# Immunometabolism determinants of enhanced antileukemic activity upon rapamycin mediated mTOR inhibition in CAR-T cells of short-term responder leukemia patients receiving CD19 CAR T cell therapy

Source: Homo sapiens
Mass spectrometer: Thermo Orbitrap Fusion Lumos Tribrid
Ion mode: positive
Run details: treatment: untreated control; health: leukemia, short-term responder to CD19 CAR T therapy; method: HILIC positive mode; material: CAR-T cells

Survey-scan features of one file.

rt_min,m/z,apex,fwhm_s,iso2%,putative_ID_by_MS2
11.83,130.050,7.2e6,2,-,
11.83,537.195,6.4e6,3,3,C16H40N2NaO12P2+
11.83,515.213,3.3e6,3,4,C16H41N2O12P2+
11.83,104.107,2.1e6,4,-,
11.83,221.019,1.7e6,4,-,
11.84,296.066,1.7e6,4,7,C8H20NO6P [M+K]+
11.86,147.076,1.5e7,3,1,C5H11N2O3+
11.86,130.050,8.5e6,4,-,
11.86,84.044,2.0e6,6,-,C4H6NO+
11.89,191.040,2.1e6,6,-,
11.94,203.053,2.6e6,2,-,
11.99,133.061,3.7e6,3,-,
12.03,133.061,4.2e6,5,-,
12.04,216.063,7.8e6,4,1,
12.04,238.045,5.2e6,5,1,
12.04,260.027,2.2e6,5,-,
12.22,348.070,2.3e7,8,2,
12.22,370.052,5.8e6,8,2,adenosine 5'-monophosphate; C10H14N5O7P [M+Na]+
12.26,136.062,2.1e6,12,-,C5H6N5+
12.27,144.982,2.6e6,4,-,
12.31,181.029,2.9e6,50,-,
12.32,325.043,1.8e6,6,2,
12.32,199.001,5.3e6,33,37,
12.33,140.002,3.0e6,30,-,
12.37,148.060,6.8e7,2,-,C5H9NO4 [M+H]+
12.37,192.024,1.9e6,3,-,
12.39,148.060,1.4e8,3,1,C5H9NO4 [M+H]+
12.39,130.050,2.4e7,4,1,
12.39,84.044,1.8e7,5,-,
12.40,102.055,5.7e6,4,-,C4H8NO2+
12.40,330.073,2.8e6,4,4,
12.41,308.091,1.3e7,5,4,
12.42,170.042,2.5e6,6,-,
12.49,416.861,3.6e6,8,-,
12.50,280.964,5.5e6,11,3,
12.50,98.984,3.4e6,7,-,
12.51,438.842,1.7e6,11,4,
12.52,144.982,2.9e6,20,-,
12.54,302.946,2.5e6,19,2,
12.57,134.045,1.7e6,8,-,Aspartic acid; C4H7NO4 [M+H]+
12.65,364.065,2.2e6,6,2,
12.69,560.079,3.2e6,5,4,C15H24N5O14P2+
12.83,175.119,1.7e7,9,-,Arginine; C6H14N4O2 [M+H]+
12.83,130.098,3.1e6,10,-,C5H12N3O+
12.89,144.982,2.3e6,9,-,
12.90,405.010,3.2e6,5,2,Uridine 5'-diphosphate; C9H14N2O12P2 [M+H]+
13.06,144.982,2.2e6,8,-,
13.09,140.002,4.0e6,28,-,
13.18,184.073,1.8e7,26,-,C5H15NO4P+
13.19,144.982,1.9e6,2,-,
13.21,206.055,1.6e6,23,-,
13.22,144.982,2.0e6,3,-,
13.34,144.982,1.9e6,4,-,
13.42,144.982,2.0e6,10,-,
13.48,142.035,1.7e6,22,13,
13.49,165.051,8.9e6,25,15,
13.52,184.046,1.6e6,26,-,
13.56,144.982,2.0e6,4,-,
13.63,144.982,1.8e6,6,-,
13.67,140.002,5.4e6,34,-,
13.70,140.002,6.2e6,2,-,
13.70,155.974,2.8e6,15,-,
13.76,155.974,2.9e6,4,-,
13.76,144.982,1.8e6,4,-,
13.81,144.982,1.8e6,5,-,
13.93,144.982,1.8e6,6,-,
13.94,140.002,7.3e6,12,-,
13.94,155.974,3.3e6,12,-,
13.95,181.029,6.9e6,121,-,
13.95,197.001,2.7e6,88,-,
13.99,200.023,2.2e6,110,-,
14.03,140.002,7.5e6,13,-,
14.06,155.974,3.5e6,14,-,
14.07,158.012,1.7e6,115,-,
14.21,140.002,6.7e6,10,-,
14.22,144.982,1.8e6,7,-,
14.33,144.982,1.7e6,4,-,
14.35,155.974,3.2e6,4,-,
14.39,144.982,1.7e6,2,-,
14.49,144.982,1.7e6,7,-,
14.51,140.002,6.7e6,7,-,
14.62,140.002,7.2e6,8,-,
14.64,144.982,1.8e6,8,-,
14.92,144.982,2.1e6,19,-,
14.95,140.002,6.9e6,18,-,
14.96,186.222,2.0e6,65,-,Tributylamine; C12H27N [M+H]+
15.03,98.071,3.4e7,9,-,C4H8N3+
15.08,103.087,1.8e6,2,-,C4H11N2O+
15.16,103.087,2.2e6,5,-,C4H11N2O+
15.16,88.076,1.7e6,6,-,C4H10NO+
15.19,124.087,1.6e8,9,-,C6H10N3+
15.19,123.079,4.0e6,3,-,
15.19,99.055,3.2e6,9,-,
15.19,100.063,2.8e6,12,-,
15.19,85.040,2.4e6,3,-,
15.19,83.060,2.2e6,7,-,
15.23,112.087,2.4e6,10,-,
15.24,85.076,7.2e6,6,-,C4H9N2+
15.29,100.063,1.8e6,5,-,
15.30,85.076,1.7e7,5,1,C4H9N2+
